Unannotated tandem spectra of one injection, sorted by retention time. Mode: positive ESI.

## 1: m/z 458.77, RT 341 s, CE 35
picco 206.85: 9
picco 290.74: 100
picco 374.47: 25

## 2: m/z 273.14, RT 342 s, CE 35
picco 90.85: 4
picco 112.92: 89
picco 114.81: 100
picco 176.13: 3
picco 204.99: 6
picco 226.87: 59

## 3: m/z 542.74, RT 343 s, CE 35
picco 290.82: 9
picco 374.45: 6
picco 458.45: 100
picco 459.44: 4

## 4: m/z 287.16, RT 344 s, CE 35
picco 107.03: 25
picco 122.77: 60
picco 189.09: 18
picco 203.05: 15
picco 210.83: 19
picco 213.00: 94
picco 218.99: 70
picco 223.75: 12
picco 247.96: 33
picco 249.97: 100
picco 251.22: 15
picco 268.29: 14
picco 268.93: 42

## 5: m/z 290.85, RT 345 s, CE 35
picco 122.96: 3
picco 206.82: 100
picco 207.84: 2

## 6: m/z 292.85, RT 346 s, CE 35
picco 206.86: 18
picco 208.15: 10
picco 208.95: 100
picco 210.00: 4
picco 247.89: 7

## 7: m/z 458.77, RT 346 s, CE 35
picco 206.81: 11
picco 290.77: 100
picco 324.92: 4
picco 374.50: 29

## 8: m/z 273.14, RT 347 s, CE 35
picco 113.03: 5
picco 114.86: 5
picco 145.22: 2
picco 201.23: 100
picco 202.32: 14
picco 228.77: 3
picco 235.51: 3
picco 255.13: 2

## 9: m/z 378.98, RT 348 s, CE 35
picco 208.97: 100
picco 210.05: 5
picco 248.03: 12
picco 294.97: 4
picco 309.89: 11
picco 311.00: 2
picco 312.08: 3

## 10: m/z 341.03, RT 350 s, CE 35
picco 209.03: 100

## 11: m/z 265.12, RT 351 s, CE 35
picco 133.04: 100
picco 247.09: 2

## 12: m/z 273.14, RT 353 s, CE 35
picco 114.20: 13
picco 127.06: 7
picco 142.15: 15
picco 142.81: 9
picco 146.06: 7
picco 174.94: 8
picco 177.07: 29
picco 188.98: 10
picco 199.42: 7
picco 203.16: 19
picco 215.05: 9
picco 228.12: 23
picco 230.10: 8
picco 231.14: 35
picco 231.96: 10
picco 232.80: 12
picco 237.85: 8
picco 252.80: 7
picco 254.14: 26
picco 254.97: 80
picco 256.11: 100
picco 257.25: 23

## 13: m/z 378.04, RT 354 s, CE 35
picco 307.93: 6
picco 309.26: 29
picco 309.98: 100
picco 311.02: 14

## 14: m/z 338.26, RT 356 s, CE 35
picco 133.09: 3
picco 249.01: 100
picco 250.09: 5

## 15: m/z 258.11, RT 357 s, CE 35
picco 104.05: 100
picco 105.06: 5

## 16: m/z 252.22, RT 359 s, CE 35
picco 90.03: 8
picco 106.12: 7
picco 163.15: 2
picco 175.03: 2
picco 207.08: 100
picco 208.10: 10
picco 234.00: 3

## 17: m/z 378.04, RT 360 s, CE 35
picco 307.99: 5
picco 309.24: 28
picco 309.99: 100
picco 310.96: 14

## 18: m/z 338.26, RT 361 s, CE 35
picco 248.98: 100
picco 249.98: 3
picco 296.03: 3
picco 297.12: 2

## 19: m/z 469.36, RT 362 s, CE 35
picco 235.22: 100
picco 237.09: 5
picco 259.15: 5
picco 270.92: 13
picco 272.25: 9
picco 273.11: 10
picco 275.06: 7
picco 287.03: 12
picco 349.19: 7
picco 350.11: 10
picco 351.09: 10
picco 367.89: 5
picco 379.08: 10
picco 405.35: 7
picco 405.98: 17
picco 407.98: 6
picco 432.10: 12
picco 433.12: 27
picco 434.12: 12
picco 449.94: 22
picco 450.98: 77
picco 452.12: 21

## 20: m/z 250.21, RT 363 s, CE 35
picco 101.06: 6
picco 114.98: 32
picco 116.04: 3
picco 117.01: 12
picco 172.97: 100
picco 174.03: 14
picco 174.94: 7
picco 231.00: 5

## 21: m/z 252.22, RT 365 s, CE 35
picco 90.09: 9
picco 106.00: 19
picco 115.04: 2
picco 116.00: 2
picco 117.10: 3
picco 173.03: 6
picco 174.17: 5
picco 175.15: 14
picco 197.06: 2
picco 207.05: 100
picco 208.18: 5
picco 233.14: 3
picco 234.14: 7
picco 235.25: 2

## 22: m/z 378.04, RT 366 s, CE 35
picco 130.17: 3
picco 308.13: 5
picco 309.25: 28
picco 309.98: 100
picco 311.00: 13

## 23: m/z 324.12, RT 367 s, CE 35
picco 134.02: 3
picco 148.01: 32
picco 177.04: 100
picco 268.15: 39
picco 269.22: 8

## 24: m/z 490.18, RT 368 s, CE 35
picco 148.05: 100
picco 296.04: 77
picco 297.15: 8
picco 313.81: 7
picco 427.10: 4
picco 442.97: 4

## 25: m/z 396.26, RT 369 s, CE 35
picco 130.08: 9
picco 148.00: 100
picco 198.21: 2
picco 249.00: 50
picco 377.39: 3
picco 378.11: 11

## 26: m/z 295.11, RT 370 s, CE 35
picco 148.09: 35
picco 173.00: 2
picco 248.99: 100
picco 250.04: 14

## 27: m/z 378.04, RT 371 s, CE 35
picco 130.11: 3
picco 307.94: 5
picco 309.07: 21
picco 309.97: 100
picco 311.04: 13

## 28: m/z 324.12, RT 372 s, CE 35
picco 130.11: 2
picco 134.05: 3
picco 148.04: 31
picco 177.00: 100
picco 268.16: 11

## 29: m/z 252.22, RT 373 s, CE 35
picco 114.85: 3
picco 117.00: 2
picco 173.10: 4
picco 174.10: 4
picco 175.07: 9
picco 207.08: 100
picco 208.16: 8
picco 209.97: 3
picco 232.94: 2

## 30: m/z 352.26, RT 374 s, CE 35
picco 104.04: 20
picco 118.09: 100
picco 223.03: 2
picco 249.25: 4
picco 312.14: 3

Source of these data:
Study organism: Lotus japonicus
Mass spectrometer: LTQ-FT (Thermo Fisher Scientific)
Sample: tissue: leaf; ecotype: MG-20; organism: Lotus japonicus
Dataset: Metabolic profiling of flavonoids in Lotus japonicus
